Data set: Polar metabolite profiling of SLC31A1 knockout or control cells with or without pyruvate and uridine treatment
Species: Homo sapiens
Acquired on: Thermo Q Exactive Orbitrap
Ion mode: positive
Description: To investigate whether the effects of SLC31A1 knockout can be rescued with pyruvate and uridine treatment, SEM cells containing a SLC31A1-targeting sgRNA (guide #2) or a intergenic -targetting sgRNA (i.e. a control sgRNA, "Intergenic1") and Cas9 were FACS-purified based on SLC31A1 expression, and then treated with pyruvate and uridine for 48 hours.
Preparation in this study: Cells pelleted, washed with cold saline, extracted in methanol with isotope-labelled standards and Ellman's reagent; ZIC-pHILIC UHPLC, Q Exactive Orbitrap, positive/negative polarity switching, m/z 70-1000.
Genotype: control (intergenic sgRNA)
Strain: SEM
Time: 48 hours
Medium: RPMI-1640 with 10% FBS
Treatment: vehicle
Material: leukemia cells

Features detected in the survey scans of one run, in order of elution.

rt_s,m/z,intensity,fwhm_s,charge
972,180.044,1.0e5,350,-
974,234.077,4.9e4,259,-
975,300.976,2.6e4,160,-
977,311.944,2.9e4,110,-
977,166.050,2.6e4,197,-
980,274.994,7.1e4,151,-
982,118.086,3.5e5,30,-
982,709.929,3.7e4,11,-
982,162.087,3.2e4,61,-
983,370.980,2.9e4,101,-
983,174.205,2.6e4,327,-
985,352.970,3.3e4,151,-
986,144.927,1.3e5,107,-
986,375.936,7.6e4,141,-
988,139.018,9.0e4,391,-
988,280.983,4.6e4,143,-
991,163.033,3.7e4,160,-
991,353.954,2.6e4,99,-
996,97.991,3.0e4,342,-
997,118.086,3.2e5,8,-
997,165.106,2.6e4,53,-
999,158.165,2.3e5,99,-
999,367.092,3.0e4,81,-
1005,163.071,1.2e5,33,-
1005,322.909,5.2e4,177,-
1005,440.942,4.0e4,31,-
1005,346.981,3.8e4,126,-
1005,256.984,3.3e4,143,-
1007,575.086,2.8e4,25,-
1008,118.086,3.0e5,20,-
1008,351.936,1.0e5,132,-
1008,293.004,4.2e4,126,-
1010,400.886,5.0e4,168,-
1013,164.103,3.8e5,56,-
1014,244.933,4.2e4,87,-
1014,278.903,3.3e4,129,-
1014,390.876,2.6e4,113,-
1016,452.880,6.8e4,104,-
1017,298.993,3.0e4,115,-
1027,118.086,3.1e5,9,-
1027,304.899,3.2e4,154,-
1028,143.040,1.6e5,157,-
1030,438.840,5.1e4,45,-
1030,198.001,4.5e4,98,-
1033,118.086,3.4e5,20,-
1033,182.077,1.5e5,275,-
1033,89.107,1.2e5,110,-
1033,203.956,2.8e4,98,-
1035,142.948,5.7e4,202,-
1035,160.901,2.5e4,40,-
1036,297.959,7.6e4,110,-
1036,393.946,7.4e4,118,-
1036,135.076,6.2e4,36,-
1038,221.017,6.8e4,172,-
1038,239.027,4.5e4,101,-
1038,135.102,2.9e4,161,-
1039,273.960,5.1e4,82,-
1039,250.994,2.6e4,104,-
1042,374.902,1.7e5,75,1
1042,161.050,1.6e5,113,-
1042,197.017,9.7e4,140,-
1042,315.969,7.9e4,76,-
1042,119.040,3.8e4,117,-
1044,422.865,5.2e4,28,-
1044,418.892,4.4e4,61,1
1044,140.959,3.6e4,99,-
1044,219.983,3.0e4,56,-
1045,296.925,1.2e5,42,-
1045,137.050,4.1e4,84,-
1045,344.891,3.1e4,53,-
1045,237.993,2.9e4,26,-
1045,444.847,2.7e4,17,-
1047,186.944,2.1e5,75,1
1047,164.930,8.1e4,51,-
1047,266.914,4.3e4,20,-
1047,400.855,3.6e4,9,-
1047,300.897,3.0e4,17,-
1049,218.949,7.1e4,17,-
1049,362.897,6.0e4,11,-
1049,202.934,4.6e4,14,-
1050,179.061,5.1e4,88,-
1050,570.808,4.6e4,11,-
1050,266.897,4.0e4,8,-
1050,374.855,3.0e4,12,-
1050,308.884,2.6e4,17,-
1050,462.820,2.6e4,6,-
1053,191.128,1.4e5,480,-
1053,147.168,6.3e4,60,-
1053,112.112,4.1e4,47,-
1053,208.060,3.0e4,140,-
1055,113.071,3.8e4,43,-
1055,907.271,3.4e4,6,-
1055,150.027,3.3e4,345,-
1058,313.143,5.3e4,414,-
1059,140.971,2.7e5,22,-
1061,206.943,6.3e4,9,-
1062,203.223,1.8e5,171,-
1062,292.908,1.7e5,41,-
1062,329.004,1.3e5,12,-
1064,234.902,2.2e5,7,-
1064,294.873,1.3e5,13,-
1064,70.315,1.3e5,21,-
1064,398.871,1.0e5,7,-
1064,186.912,8.2e4,7,-
1065,234.824,1.7e5,10,-
1065,761.285,1.4e5,7,-
1067,645.807,3.6e5,22,-
1067,615.809,2.8e5,25,-
1067,528.887,2.8e5,18,-
1067,813.769,2.3e5,26,-
1067,332.868,2.2e5,16,-
1067,938.275,1.7e5,9,-
1067,358.880,1.1e5,12,-
1067,355.928,9.8e4,13,-
1068,297.920,4.0e5,28,-
1068,128.964,4.0e5,19,-
1068,118.086,3.8e5,148,-
1068,340.902,3.6e5,28,-
1068,292.876,3.4e5,19,-
1068,250.949,3.4e5,28,-
1068,298.921,3.0e5,23,-
1068,235.013,2.7e5,13,-
1068,705.832,2.2e5,25,-
1068,823.290,2.1e5,28,-
1068,213.110,2.0e5,29,-
1068,793.760,1.7e5,29,-
1068,72.081,1.6e5,183,-
1068,70.753,1.5e5,15,-
1068,740.811,1.5e5,26,-
1068,341.047,1.3e5,10,-
1068,88.977,1.0e5,18,-
1069,499.827,4.0e5,25,-
1069,275.030,2.1e5,16,-
1069,168.952,2.0e5,32,-
1069,831.807,1.8e5,19,-
1069,747.825,1.7e5,12,-
1069,929.756,1.5e5,21,-
1071,896.281,3.7e5,23,-
1071,404.885,3.5e5,25,-
1071,83.060,3.5e5,49,-
1071,918.264,2.4e5,15,-
1071,981.733,2.0e5,22,-
1071,302.904,1.7e5,28,-
1071,226.904,1.5e5,15,-
1071,248.931,1.3e5,26,-
1071,98.309,1.3e5,9,-
1071,100.112,1.0e5,18,-
1071,107.641,9.4e4,10,-
1072,907.272,3.2e5,10,2
1072,976.660,2.8e5,20,-
1072,740.779,2.7e5,22,-
1072,802.811,2.5e5,12,-
1072,70.315,2.3e5,16,-
1072,616.809,2.2e5,19,-
1072,834.282,2.1e5,22,-
1072,759.313,2.0e5,19,-
1072,678.763,1.8e5,25,-
1072,789.813,1.7e5,19,-
1072,209.942,1.7e5,26,-
1072,82.089,1.7e5,18,-
1072,77.642,1.7e5,13,-
1072,317.915,1.6e5,25,-
1072,708.306,1.5e5,10,-
1072,91.420,1.4e5,19,-
1072,73.196,1.2e5,22,-
1072,80.085,1.1e5,18,-
1074,910.717,3.8e5,19,-
1074,972.717,3.6e5,9,-
1074,970.738,3.6e5,15,-
1074,711.750,3.5e5,13,-
1074,939.745,3.5e5,10,-
1074,625.798,3.4e5,16,-
1074,601.846,3.3e5,23,-
1074,848.711,3.1e5,20,-
1074,583.808,2.7e5,23,-
1074,728.317,2.6e5,20,-
1074,865.278,2.6e5,18,-
1074,843.294,2.5e5,25,-
1074,888.733,2.4e5,22,-
1074,519.838,2.3e5,18,-
1074,980.261,2.2e5,15,-
1074,792.287,2.2e5,20,-
1074,79.647,2.0e5,22,-
1074,315.936,2.0e5,23,-
1074,462.877,1.9e5,29,-
1074,75.200,1.8e5,22,-
1074,88.978,1.5e5,18,-
1074,70.754,1.5e5,12,-
1074,72.757,1.2e5,23,-
1074,77.204,1.2e5,22,-
1074,86.974,1.0e5,16,-
1075,550.839,3.7e5,20,-
1075,855.757,3.7e5,15,-
1075,870.694,3.2e5,22,-
1075,340.864,3.2e5,25,-
1075,667.790,3.2e5,25,-
1075,104.992,2.9e5,22,-
1075,686.324,2.7e5,10,-
1075,656.830,2.6e5,22,-
1075,274.890,2.6e5,26,-
